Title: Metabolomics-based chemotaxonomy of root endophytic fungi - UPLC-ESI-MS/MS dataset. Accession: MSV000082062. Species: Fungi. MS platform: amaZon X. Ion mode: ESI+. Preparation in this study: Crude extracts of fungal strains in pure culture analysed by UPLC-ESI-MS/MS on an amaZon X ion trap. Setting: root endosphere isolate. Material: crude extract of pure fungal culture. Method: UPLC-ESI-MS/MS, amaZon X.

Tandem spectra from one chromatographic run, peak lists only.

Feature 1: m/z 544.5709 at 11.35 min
MZ: 175.048 187.100 269.155 377.314 378.311 379.294 393.307 411.262 526.359 528.375
Rel. Int.: 9 6 6 100 24 7 17 9 5 5

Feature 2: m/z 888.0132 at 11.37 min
MZ: 633.416 634.422 746.502 747.507 748.510 774.433 859.588 860.584 861.556 869.505
Rel. Int.: 8 5 35 22 6 6 100 39 9 6

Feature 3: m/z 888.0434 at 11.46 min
MZ: 633.372 634.369 673.532 746.492 747.485 774.442 859.577 860.593 861.539 869.582
Rel. Int.: 9 6 8 40 21 7 100 51 9 9

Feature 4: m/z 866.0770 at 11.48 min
MZ: 639.400 707.460 708.501 752.497 753.458 820.537 821.579 837.613 847.551 848.549
Rel. Int.: 30 34 22 100 39 42 28 35 63 34

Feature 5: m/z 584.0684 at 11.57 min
MZ: 496.187 497.220 498.204 512.234 514.215 515.218 564.253 565.240 566.296 567.247
Rel. Int.: 19 45 26 25 100 37 72 32 72 58

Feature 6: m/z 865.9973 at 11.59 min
MZ: 639.395 707.461 708.443 752.454 753.485 820.624 821.596 837.595 847.605 848.575
Rel. Int.: 27 37 23 100 51 39 34 42 66 38

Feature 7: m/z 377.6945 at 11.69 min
MZ: 183.099 197.127 251.160 252.169 253.150 283.196 293.191 294.215 297.214 307.211
Rel. Int.: 14 12 38 14 26 21 100 23 12 27

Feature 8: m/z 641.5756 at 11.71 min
MZ: 233.210 275.201 293.246 295.220 311.221 313.225 587.457 605.274 623.367 624.367
Rel. Int.: 23 28 40 15 45 21 50 39 100 17

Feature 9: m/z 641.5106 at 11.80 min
MZ: 293.221 295.195 311.207 313.167 462.201 463.225 569.458 587.439 605.374 623.349
Rel. Int.: 29 25 49 27 79 36 22 41 64 100

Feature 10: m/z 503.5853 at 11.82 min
MZ: 198.106 260.017 349.104 432.243 438.098 486.246 487.230 488.249 489.248 490.222
Rel. Int.: 12 7 8 6 16 13 7 100 37 7

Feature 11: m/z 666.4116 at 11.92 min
MZ: 308.095 376.195 377.158 486.287 487.245 488.271 610.272 611.249 630.261 648.294
Rel. Int.: 11 100 23 72 52 19 64 24 19 15

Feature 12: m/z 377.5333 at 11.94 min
MZ: 157.118 195.072 251.142 252.154 253.186 283.245 293.186 294.176 297.212 307.206
Rel. Int.: 12 17 47 16 30 17 100 25 17 24

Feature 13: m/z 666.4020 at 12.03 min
MZ: 374.152 376.152 454.253 486.237 487.256 610.236 630.205 646.299 647.286 649.275
Rel. Int.: 39 92 91 58 66 49 39 97 100 52

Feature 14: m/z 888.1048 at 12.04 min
MZ: 633.423 634.434 673.505 746.526 747.490 773.522 774.454 859.629 860.593 861.550
Rel. Int.: 8 7 6 33 19 6 7 100 45 14

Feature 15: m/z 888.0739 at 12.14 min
MZ: 633.356 673.468 746.515 747.512 773.493 774.520 859.620 860.574 861.566 869.570
Rel. Int.: 8 6 35 24 8 8 100 43 11 7

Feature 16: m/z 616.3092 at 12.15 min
MZ: 531.232 532.171 546.133 548.184 598.223 599.175 600.215 601.160 602.170 603.152
Rel. Int.: 16 23 21 69 26 13 100 14 29 15

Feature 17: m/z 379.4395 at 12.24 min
MZ: 145.111 159.098 199.143 201.104 213.159 239.174 253.143 281.211 295.226 309.234
Rel. Int.: 37 23 29 23 20 23 100 23 95 90

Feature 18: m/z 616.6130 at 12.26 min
MZ: 530.151 531.145 534.137 546.156 548.167 582.344 597.135 598.198 600.179 602.177
Rel. Int.: 25 23 20 27 99 19 15 32 100 16

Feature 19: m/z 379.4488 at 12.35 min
MZ: 145.106 157.127 159.086 171.140 199.127 239.168 253.170 293.195 295.191 309.213
Rel. Int.: 34 26 26 25 30 22 100 32 63 77

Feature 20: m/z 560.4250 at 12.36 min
MZ: 381.323 383.327 391.291 393.265 401.321 409.305 427.292 428.266 542.269 543.337
Rel. Int.: 26 24 52 24 35 46 100 36 92 27

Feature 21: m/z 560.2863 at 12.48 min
MZ: 308.068 383.235 391.286 401.270 409.246 427.287 428.357 516.264 542.289 543.283
Rel. Int.: 20 20 52 33 38 79 19 21 100 26

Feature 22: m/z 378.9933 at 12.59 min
MZ: 199.090 251.171 253.178 283.198 293.195 294.164 295.200 297.192 307.198 309.163
Rel. Int.: 14 39 33 14 100 26 20 14 28 16

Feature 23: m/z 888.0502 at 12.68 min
MZ: 633.407 673.509 746.488 747.478 748.516 774.493 859.626 860.567 861.611 869.547
Rel. Int.: 13 7 35 27 7 8 100 55 12 6

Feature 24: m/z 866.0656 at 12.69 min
MZ: 594.399 639.418 707.416 752.479 753.499 820.507 821.616 837.572 847.588 848.567
Rel. Int.: 21 29 38 100 31 30 30 42 63 29

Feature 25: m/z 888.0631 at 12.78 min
MZ: 633.386 634.411 673.593 746.518 747.495 774.486 859.618 860.598 861.601 869.565
Rel. Int.: 13 6 6 42 21 6 100 49 10 8

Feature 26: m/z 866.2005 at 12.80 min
MZ: 639.396 707.418 752.488 753.494 820.544 821.573 837.557 838.575 847.559 848.551
Rel. Int.: 29 36 100 46 38 31 47 19 62 38

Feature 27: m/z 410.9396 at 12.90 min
MZ: 229.150 267.141 285.125 337.227 339.201 355.223 391.322 392.304 393.257 394.307
Rel. Int.: 14 8 7 10 15 21 19 12 100 28

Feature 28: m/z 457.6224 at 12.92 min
MZ: 188.099 257.209 261.079 270.204 275.279 376.163 410.245 438.307 439.308 441.342
Rel. Int.: 21 24 16 14 37 15 14 100 90 14

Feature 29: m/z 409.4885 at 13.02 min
MZ: 243.102 257.148 267.096 281.147 283.154 284.198 285.168 389.296 391.254 393.245
Rel. Int.: 100 51 51 46 59 71 62 86 68 55

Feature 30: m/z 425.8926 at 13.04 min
MZ: 189.043 231.101 283.096 337.197 379.293 389.254 397.252 407.262 408.263 409.251
Rel. Int.: 11 9 13 6 9 10 14 100 30 92

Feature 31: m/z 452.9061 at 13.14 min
MZ: 170.176 173.176 184.186 311.358 313.380 435.173 439.206
Rel. Int.: 3 3 24 17 100 4 4

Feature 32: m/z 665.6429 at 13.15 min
MZ: 307.271 333.241 337.201 351.233 352.217 353.246 645.532 647.466 648.452 649.496
Rel. Int.: 6 17 14 23 5 5 9 100 42 7

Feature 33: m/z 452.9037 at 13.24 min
MZ: 184.215 310.387 311.379 312.371 313.345 314.332 337.132 411.132 418.199 435.326
Rel. Int.: 8 13 7 100 24 2 2 5 3 2

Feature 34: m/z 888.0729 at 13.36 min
MZ: 633.347 634.323 746.510 747.498 748.478 774.488 859.600 860.576 861.569 869.532
Rel. Int.: 10 5 36 19 5 8 100 46 13 6

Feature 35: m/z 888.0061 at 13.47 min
MZ: 633.378 673.491 746.478 747.552 748.512 774.565 859.614 860.550 861.603 869.543
Rel. Int.: 10 7 36 18 6 8 100 45 13 9

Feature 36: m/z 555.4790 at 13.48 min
MZ: 283.276 298.234 417.281 418.265 508.304 536.335 537.267 537.572 538.349 539.187
Rel. Int.: 9 11 100 20 10 24 18 8 24 16

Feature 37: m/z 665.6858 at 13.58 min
MZ: 335.263 337.273 353.238 354.178 605.409 608.430 631.411 646.442 647.360 647.572
Rel. Int.: 7 2 100 24 5 3 4 11 9 4

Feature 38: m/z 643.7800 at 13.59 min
MZ: 235.178 259.256 277.197 295.184 296.226 313.169 589.415 607.048 607.383 625.399
Rel. Int.: 23 16 54 100 18 39 36 39 36 61

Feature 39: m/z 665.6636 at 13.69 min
MZ: 353.327 461.145 608.439 619.323 629.252 631.286 646.331 646.504 647.332 648.465
Rel. Int.: 100 28 29 31 19 56 39 22 60 41

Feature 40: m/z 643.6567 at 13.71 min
MZ: 295.203 311.083 313.167 462.246 606.235 607.400 608.341 624.384 625.373 627.322
Rel. Int.: 51 44 43 23 36 65 20 59 100 29

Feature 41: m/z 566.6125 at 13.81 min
MZ: 341.295 342.342 343.314 385.713 387.230 387.747 388.229 388.687 415.191 507.255
Rel. Int.: 72 12 5 6 100 38 34 9 5 8

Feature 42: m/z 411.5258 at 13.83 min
MZ: 191.070 229.080 241.127 269.131 285.162 327.237 341.313 353.240 354.283 393.280
Rel. Int.: 9 12 10 43 9 8 12 100 32 30

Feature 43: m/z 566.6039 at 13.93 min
MZ: 324.354 327.199 341.263 387.213 388.263 508.255 547.283 548.490 550.195 551.321
Rel. Int.: 27 28 64 71 30 39 46 100 36 68

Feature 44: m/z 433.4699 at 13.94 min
MZ: 219.077 249.114 303.161 362.211 374.283 396.358 414.360 415.140 415.394 431.291
Rel. Int.: 9 7 11 8 9 14 100 8 25 7

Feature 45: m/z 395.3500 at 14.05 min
MZ: 251.159 268.194 269.148 293.182 307.217 311.210 312.226 325.218 377.280 378.279
Rel. Int.: 31 21 43 43 21 100 19 15 97 27

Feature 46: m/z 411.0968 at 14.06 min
MZ: 231.125 269.158 271.165 284.163 285.167 287.158 341.216 353.292 393.264 394.294
Rel. Int.: 17 42 18 90 100 57 31 25 44 19

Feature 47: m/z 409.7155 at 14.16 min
MZ: 189.060 229.101 269.112 283.144 285.154 286.172 297.146 321.164 339.165 391.215
Rel. Int.: 16 8 7 21 100 15 8 10 29 7

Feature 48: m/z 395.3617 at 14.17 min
MZ: 251.114 268.189 269.195 293.204 307.176 311.175 335.257 375.276 377.255 378.296
Rel. Int.: 24 36 78 37 23 86 25 36 100 37

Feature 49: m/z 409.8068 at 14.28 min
MZ: 189.043 267.132 269.136 283.138 285.162 286.203 339.184 391.266 392.248 393.302
Rel. Int.: 14 11 11 27 90 10 26 100 28 26

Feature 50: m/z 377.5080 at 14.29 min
MZ: 197.105 199.070 251.137 252.149 253.193 283.216 293.196 294.175 297.230 307.195
Rel. Int.: 9 8 46 13 27 15 100 24 12 22

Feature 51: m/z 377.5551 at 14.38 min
MZ: 183.087 199.115 251.154 253.164 269.236 283.283 293.199 294.169 297.232 307.191
Rel. Int.: 11 9 36 20 10 13 100 19 13 23

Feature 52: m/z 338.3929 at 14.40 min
MZ: 134.099 135.107 170.167 171.018 207.097 210.953 266.117 267.235 280.198 321.229
Rel. Int.: 100 29 15 11 13 14 37 55 18 23

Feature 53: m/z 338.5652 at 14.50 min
MZ: 135.127 149.151 163.128 177.171 226.209 254.191 303.277 304.292 321.274 322.324
Rel. Int.: 9 13 13 10 9 7 83 22 100 22

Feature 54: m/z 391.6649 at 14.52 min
MZ: 148.994 167.028 227.140 267.152 268.146 269.141 279.075 281.109 321.196 373.221
Rel. Int.: 100 30 20 33 85 24 46 19 25 20

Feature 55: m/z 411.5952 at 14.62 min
MZ: 285.203 286.188 298.166 301.087 309.229 353.199 375.245 392.304 393.296 394.278
Rel. Int.: 19 14 25 24 14 15 13 33 100 33

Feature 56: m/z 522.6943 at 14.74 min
MZ: 207.046 265.263 270.260 271.304 298.328 299.369 454.106 477.246 505.036 505.408
Rel. Int.: 6 4 65 14 100 22 4 8 5 11

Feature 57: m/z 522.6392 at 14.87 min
MZ: 265.247 270.265 282.352 298.336 335.228 377.223 485.347 503.289 504.297 505.396
Rel. Int.: 17 65 20 64 18 16 20 100 51 17

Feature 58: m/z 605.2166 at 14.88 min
MZ: 323.103 377.323 433.267 475.264 476.361 585.333 586.435 587.431 588.506 603.370
Rel. Int.: 53 28 32 50 28 59 76 38 24 100

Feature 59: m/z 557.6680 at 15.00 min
MZ: 265.045 391.147 431.201 432.252 446.425 488.744 516.578 539.395 540.453 546.834
Rel. Int.: 44 33 100 47 32 36 33 39 44 51

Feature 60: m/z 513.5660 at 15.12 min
MZ: 327.144 377.273 378.246 444.349 446.809 476.078 493.471 495.269 496.252 511.377
Rel. Int.: 100 70 44 64 40 45 40 39 53 59
